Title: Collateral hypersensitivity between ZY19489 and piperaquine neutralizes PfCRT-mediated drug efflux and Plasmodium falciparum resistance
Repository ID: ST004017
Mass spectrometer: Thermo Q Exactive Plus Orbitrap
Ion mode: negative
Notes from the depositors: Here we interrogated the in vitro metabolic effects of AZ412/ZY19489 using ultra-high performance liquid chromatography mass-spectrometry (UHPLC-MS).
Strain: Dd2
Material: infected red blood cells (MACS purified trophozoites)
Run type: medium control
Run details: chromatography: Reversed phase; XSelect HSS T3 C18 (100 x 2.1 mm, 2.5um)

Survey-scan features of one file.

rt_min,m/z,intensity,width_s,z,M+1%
6.91,96.970,3.9e6,2,-,-
6.94,96.970,1.1e7,2,-,-
6.94,134.943,1.7e6,3,-,-
6.96,96.970,2.0e7,2,-,-
6.98,96.970,3.8e7,2,-,-
6.99,87.045,2.5e6,16,-,-
6.99,134.895,1.3e6,12,-,-
7.00,96.970,4.3e7,2,-,-
7.02,96.970,5.9e7,2,-,-
7.03,96.969,7.0e7,3,-,-
7.03,132.946,6.1e6,5,-,-
7.03,196.895,7.5e5,9,-,-
7.04,130.087,1.3e6,17,-,-
7.04,196.950,1.0e6,3,-,-
7.05,96.970,7.3e7,2,-,-
7.06,96.969,7.5e7,2,-,-
7.08,96.969,1.0e8,3,-,-
7.09,96.969,1.1e8,2,-,-
7.11,96.969,1.1e8,2,-,-
7.13,196.950,1.3e6,7,-,-
7.13,98.974,9.3e5,8,-,-
7.14,96.969,1.1e8,2,-,-
7.17,292.923,4.5e7,27,-,-
7.17,176.936,2.2e7,27,-,-
7.17,390.900,1.4e7,27,-,-
7.17,194.942,6.4e5,16,-,-
7.18,488.877,5.0e6,26,-,-
7.18,96.969,1.0e8,3,1,0
7.20,194.946,8.4e7,27,-,-
7.21,96.969,1.1e8,10,1,0
7.21,132.946,6.1e6,10,-,-
7.21,294.927,1.1e6,27,-,-
7.21,684.831,1.0e6,26,-,-
7.22,586.854,2.6e6,26,-,-
7.23,96.969,1.0e8,2,-,-
7.25,134.943,2.3e6,19,-,-
7.25,196.950,1.2e6,9,-,-
7.30,132.946,7.6e6,5,-,-
7.30,87.045,2.6e6,5,-,-
7.35,132.946,7.5e6,2,-,-
7.36,132.946,1.1e7,8,-,-
7.38,195.811,1.2e6,3,-,-
7.38,196.950,8.8e5,8,-,-
7.40,96.970,6.0e7,6,-,-
7.40,199.805,1.4e6,3,-,-
7.41,208.074,1.1e6,5,1,11
7.43,197.808,7.6e6,4,1,2
7.43,195.811,5.9e6,5,-,-
7.43,134.943,4.5e6,5,-,-
7.43,134.895,3.8e6,2,-,-
7.43,201.802,6.9e5,6,-,-
7.45,132.946,1.3e7,5,-,-
7.45,134.895,4.1e6,7,-,-
7.45,130.087,2.4e6,11,-,-
7.45,136.892,1.4e6,7,-,-
7.46,87.045,2.1e6,4,-,-
7.46,214.113,6.7e5,4,1,10
7.50,200.098,2.5e6,34,-,-
7.51,87.045,2.1e6,6,-,-
7.52,96.970,1.0e7,2,-,-
7.54,130.087,2.9e6,6,-,-
7.54,116.072,8.5e5,35,-,-
7.59,96.970,7.0e6,6,-,-
7.59,132.946,3.5e6,6,-,-
7.67,132.946,2.2e6,4,-,-
7.70,130.087,2.5e6,6,-,-
7.85,128.035,2.0e6,9,-,-
7.87,258.157,2.4e6,18,1,14
7.87,96.970,2.3e6,7,-,-
7.87,202.095,1.7e6,35,-,-
7.88,226.145,7.5e5,126,1,14
7.89,128.035,3.6e6,3,-,-
7.91,256.160,3.6e6,18,1,14
7.92,129.038,3.0e6,2,-,-
7.93,164.012,9.3e6,2,1,5
7.94,117.019,1.2e6,10,1,5
7.95,128.032,2.3e6,6,-,-
7.96,129.038,3.2e7,5,1,11
7.96,164.012,2.8e7,4,1,5
7.96,199.969,1.3e7,5,1,3
7.96,128.051,1.7e6,2,1,7
7.96,128.045,9.9e5,3,1,6
7.96,128.031,9.1e5,5,-,-
7.96,128.020,8.6e5,3,1,5
7.96,127.829,6.8e5,3,-,-
7.98,87.045,1.1e6,3,-,-
7.98,128.035,4.7e8,4,1,0
8.00,257.078,8.4e6,4,1,12
8.00,96.970,1.7e6,3,-,-
8.01,130.087,4.3e6,6,-,-
8.01,144.030,2.2e6,4,1,6
8.01,226.012,1.6e6,4,1,6
8.01,116.072,1.3e6,28,-,-
8.01,134.895,1.3e6,13,-,-
8.01,195.811,1.1e6,3,-,-
8.01,114.056,1.1e6,38,-,-
8.01,164.072,7.0e5,38,1,10
8.02,129.038,1.5e7,3,1,7
8.02,87.045,2.3e6,4,-,-
8.05,128.035,7.6e7,5,1,7
8.06,130.087,3.9e6,14,-,-
8.06,197.808,1.2e6,7,-,-
8.06,195.811,9.4e5,6,-,-
8.07,200.098,7.3e5,13,-,-
8.12,139.015,1.3e6,13,1,6
8.14,87.045,2.4e6,12,-,-
8.14,183.974,1.4e6,6,1,3
8.15,96.970,1.7e6,16,-,-
8.18,96.970,1.5e6,2,-,-
8.19,89.024,9.2e5,15,-,-
8.20,128.035,1.5e7,6,-,-
8.21,141.017,1.5e6,9,-,-
8.25,141.017,1.6e6,3,-,-
8.26,130.087,2.7e6,6,-,-
8.26,87.045,2.2e6,4,-,-
8.27,89.024,1.1e6,4,-,-
8.31,89.024,1.1e6,3,-,-
8.40,89.024,1.2e6,7,-,-
8.43,159.103,8.7e5,89,-,-
8.43,153.015,6.7e5,17,-,-
8.44,130.087,2.3e6,8,-,-
8.45,87.045,2.6e6,3,-,-
8.46,89.024,1.2e6,7,-,-
8.56,141.017,2.5e6,19,-,-
8.61,87.045,2.5e6,6,-,-
8.64,87.045,2.9e6,9,-,-
8.64,96.970,1.1e6,34,-,-
8.65,89.024,1.1e6,7,-,-
8.68,203.083,6.6e5,6,1,12
8.69,155.071,7.9e5,90,-,-
8.76,141.017,3.0e6,12,1,5
8.77,87.045,3.0e6,6,-,-
8.77,89.024,1.1e6,8,-,-
8.77,103.040,6.4e5,67,-,-
8.84,141.017,3.0e6,7,-,-
8.93,89.024,1.0e6,10,-,-
9.02,89.024,8.5e5,3,-,-
9.03,141.017,3.1e6,10,-,-
9.14,89.024,9.1e5,9,-,-
9.18,87.045,3.2e6,9,-,-
9.18,141.017,3.1e6,10,-,-
9.24,141.017,2.8e6,7,-,-
9.27,124.984,1.4e6,3,-,-
9.29,146.966,2.0e6,4,-,-
9.31,87.045,3.0e6,2,-,-
9.34,87.045,3.0e6,4,-,-
9.34,124.984,2.5e6,11,-,-
9.34,146.966,2.4e6,5,-,-
9.35,130.087,1.0e6,6,-,-
9.36,124.984,2.4e6,3,-,-
9.39,87.045,2.9e6,2,-,-
9.42,146.966,2.4e6,6,-,-
9.43,130.087,1.0e6,11,-,-
9.44,87.045,3.3e6,4,-,-
9.49,87.045,3.8e6,5,1,4
9.49,326.193,8.6e5,19,1,14
9.50,89.024,6.2e5,3,-,-
9.51,141.017,2.3e6,5,-,-
9.75,141.017,1.3e6,9,-,-
10.00,141.017,1.4e6,7,-,-
10.27,141.017,1.5e6,7,-,-
10.33,141.017,1.3e6,3,-,-
10.37,141.017,1.3e6,4,-,-
10.56,141.017,1.3e6,4,-,-
10.65,141.017,1.3e6,4,-,-
10.76,141.017,1.6e6,8,-,-
11.03,214.181,1.1e6,45,-,-
11.08,214.181,1.1e6,27,-,-
11.09,141.017,1.7e6,26,-,-
11.30,159.103,6.4e5,21,-,-
11.32,141.017,1.8e6,6,-,-
11.40,159.103,6.3e5,4,-,-
11.43,141.017,1.7e6,6,-,-
11.43,233.103,6.5e5,13,-,-
11.52,159.103,6.9e5,5,-,-
11.67,218.140,6.4e5,89,-,-
11.72,141.017,1.8e6,17,-,-
11.73,214.181,8.8e5,27,-,-
11.76,159.103,6.7e5,19,-,-
11.82,141.017,1.8e6,9,-,-
11.83,172.098,6.3e5,7,-,-
11.90,218.140,7.5e5,32,-,-
11.90,172.098,6.7e5,6,-,-
11.99,172.098,7.4e5,6,-,-
12.04,141.017,1.8e6,11,-,-
12.07,172.098,7.2e5,4,-,-
12.11,173.082,6.6e5,11,-,-
12.13,172.098,7.5e5,3,-,-
12.13,159.103,7.0e5,39,-,-
12.13,155.072,6.3e5,26,-,-
12.14,141.017,1.8e6,9,-,-
12.14,214.182,7.8e5,9,-,-
12.20,218.104,1.9e6,6,1,9
12.20,172.098,8.0e5,3,-,-
12.21,233.103,2.1e6,18,1,11
12.21,173.082,7.3e5,6,-,-
12.25,173.082,7.6e5,5,-,-
12.25,155.072,6.2e5,7,-,-
12.34,172.098,8.5e5,3,-,-
12.37,173.082,8.7e5,11,-,-
